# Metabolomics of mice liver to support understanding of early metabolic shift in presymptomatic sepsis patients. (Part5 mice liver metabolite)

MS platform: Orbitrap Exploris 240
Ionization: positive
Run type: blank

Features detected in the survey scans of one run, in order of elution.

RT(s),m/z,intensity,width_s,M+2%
763,150.112,6.5e4,11,-
763,237.221,6.5e4,13,-
763,691.351,6.3e4,7,-
763,196.126,5.7e4,9,-
763,148.973,4.9e4,5,-
764,522.597,5.9e4,4,-
764,183.174,7.6e4,22,-
764,184.133,7.4e4,3,-
764,192.008,7.2e4,15,-
764,518.812,6.9e4,58,-
764,172.170,6.5e4,16,-
765,187.133,7.8e4,14,-
765,97.101,7.2e4,13,-
765,125.032,5.8e4,11,-
766,584.473,3.8e5,13,-
766,625.588,7.3e4,10,-
766,551.345,6.8e4,9,-
766,528.768,6.5e4,19,-
766,343.296,6.3e4,11,-
766,220.935,7.0e4,8,-
766,174.962,6.6e4,5,-
766,168.102,6.4e4,17,-
766,431.777,6.1e4,3,-
766,215.070,5.5e4,12,-
766,185.154,5.1e4,5,-
767,114.066,8.5e4,11,-
767,521.773,7.5e4,22,-
767,326.146,6.3e4,7,-
767,446.802,6.1e4,9,-
767,447.282,6.0e4,8,-
767,471.796,5.8e4,6,-
767,522.753,5.5e4,5,-
768,285.221,1.1e5,6,-
768,89.964,7.6e4,18,-
768,268.227,7.0e4,30,-
768,614.484,6.7e4,7,-
768,121.954,6.1e4,13,-
768,402.358,6.0e4,9,-
768,202.144,5.2e4,7,-
768,158.118,5.0e4,7,-
769,143.070,6.8e4,7,-
769,114.055,6.3e4,7,-
769,361.222,5.8e4,5,-
769,158.962,5.6e4,5,-
770,701.410,8.6e4,73,-
770,225.185,6.8e4,15,-
770,148.977,6.5e4,7,-
770,135.969,6.4e4,18,-
770,210.110,5.3e4,11,-
770,512.416,7.1e4,15,-
770,67.054,6.1e4,13,-
771,237.185,7.0e4,20,-
771,103.050,6.8e4,28,-
771,369.384,6.4e4,5,-
771,297.242,5.9e4,5,-
771,330.008,5.4e4,10,-
772,155.047,6.1e4,9,-
772,187.096,6.0e4,3,-
772,804.488,6.0e4,7,-
772,230.890,6.9e4,7,-
772,494.173,6.2e4,4,-
773,496.421,4.3e5,13,-
773,806.570,3.7e5,90,-
773,543.842,8.1e4,80,-
773,103.075,7.3e4,58,-
773,269.211,7.0e4,3,-
773,288.290,6.5e4,9,-
773,319.284,6.2e4,4,-
774,196.126,7.0e4,5,-
774,125.032,6.9e4,26,-
774,422.311,6.6e4,5,-
774,142.123,5.2e4,5,-
774,452.395,3.4e5,14,-
774,477.301,7.6e4,32,-
774,113.096,7.5e4,53,-
774,127.112,7.2e4,42,-
774,600.697,7.1e4,31,-
774,309.240,6.7e4,9,-
774,197.117,6.0e4,15,-
774,471.796,5.7e4,6,-
774,237.221,5.5e4,7,-
774,215.164,5.2e4,7,-
774,278.246,5.0e4,4,-
776,304.261,2.5e5,7,-
776,265.253,6.3e4,8,-
776,225.185,6.3e4,15,-
776,573.358,6.2e4,7,-
776,513.417,6.0e4,11,-
776,408.368,1.5e5,14,-
776,469.329,8.0e4,13,-
777,684.203,6.1e4,13,-
777,142.086,5.6e4,7,-
777,285.206,5.2e4,8,-
778,631.392,7.5e4,7,-
778,391.342,7.1e4,5,-
778,246.243,7.0e4,6,-
778,245.051,5.7e4,10,-
778,233.175,5.5e4,3,-
778,139.075,8.8e4,108,-
778,397.272,6.9e4,5,-
778,181.987,6.8e4,16,-
778,319.284,6.5e4,13,-
778,70.073,6.4e4,9,-
778,364.342,5.3e4,5,-
779,249.206,7.0e4,65,-
779,207.174,6.6e4,16,-
779,347.125,6.0e4,24,-
779,670.233,5.8e4,9,-
780,327.078,9.0e4,127,-
780,183.138,8.3e4,20,-
780,123.055,6.5e4,5,-
780,297.242,6.4e4,7,-
780,193.159,6.0e4,5,-
780,595.372,5.2e4,3,-
780,628.499,1.5e5,7,-
780,282.204,6.5e4,8,-
780,328.011,6.1e4,7,-
780,587.868,5.9e4,13,-
780,177.112,5.4e4,7,-
780,144.102,4.7e4,6,-
781,362.327,1.7e5,7,-
781,239.237,1.4e5,8,-
781,296.899,7.3e4,103,-
781,163.075,6.2e4,45,-
781,431.777,5.5e4,29,-
782,374.307,9.6e4,7,-
782,528.768,6.3e4,20,-
782,315.134,8.6e4,26,-
782,379.263,7.7e4,4,-
782,143.070,7.1e4,13,-
782,206.988,6.9e4,24,-
782,760.462,5.8e4,7,-
782,129.048,5.2e4,5,-
783,584.473,2.1e5,7,-
783,257.248,9.8e4,21,-
783,609.881,6.7e4,11,-
783,184.133,6.1e4,13,-
783,672.411,6.0e4,5,-
783,807.573,2.1e5,86,-
783,469.296,8.7e4,55,-
783,127.112,6.9e4,20,-
783,215.126,6.1e4,11,-
783,196.126,5.8e4,4,-
783,135.102,5.1e4,7,-
784,106.086,7.1e4,36,-
784,85.101,6.7e4,44,-
784,291.195,5.8e4,4,-
784,143.107,5.4e4,4,-
784,237.148,5.4e4,4,-
785,270.279,1.2e5,10,-
785,229.143,5.3e4,7,-
785,579.361,7.1e4,11,-
785,337.932,7.0e4,41,-
785,369.384,6.8e4,8,-
785,148.097,6.1e4,6,-
786,540.447,2.5e5,7,-
786,694.496,9.5e4,51,-
786,246.862,7.7e4,45,-
786,429.369,6.9e4,6,-
786,350.327,6.9e4,8,-
786,512.415,6.8e4,5,-
786,187.096,6.2e4,10,-
786,469.329,6.0e4,5,-
786,230.890,5.3e4,5,-
787,716.552,8.4e4,9,-
787,183.174,7.3e4,44,-
787,313.310,7.2e4,18,-
787,700.260,6.4e4,12,-
787,89.964,6.0e4,7,-
787,123.055,6.8e4,19,-
787,336.326,6.7e4,11,-
787,114.055,6.0e4,6,-
788,503.799,6.7e4,56,-
788,158.118,6.2e4,11,-
788,380.337,5.4e4,4,-
788,288.290,5.3e4,3,-
789,672.526,1.7e5,9,-
789,595.372,8.2e4,11,-
789,600.698,7.6e4,72,-
789,481.890,7.3e4,9,-
789,447.282,6.3e4,7,-
789,619.527,8.0e4,94,-
789,522.597,6.8e4,9,-
789,556.442,6.6e4,7,-
789,297.242,6.3e4,10,-
789,631.392,6.1e4,5,-
790,496.421,2.5e5,7,-
790,511.327,6.3e4,5,-
791,565.855,7.6e4,16,-
791,402.358,7.2e4,10,-
791,172.170,6.9e4,26,-
791,365.303,6.2e4,22,-
791,67.054,6.0e4,12,-
791,196.126,6.0e4,5,-
792,628.499,2.1e5,9,-
792,88.022,7.1e4,20,-
792,129.048,6.4e4,5,-
792,185.154,6.0e4,14,-
792,96.044,5.8e4,13,-
792,267.268,5.4e4,3,-
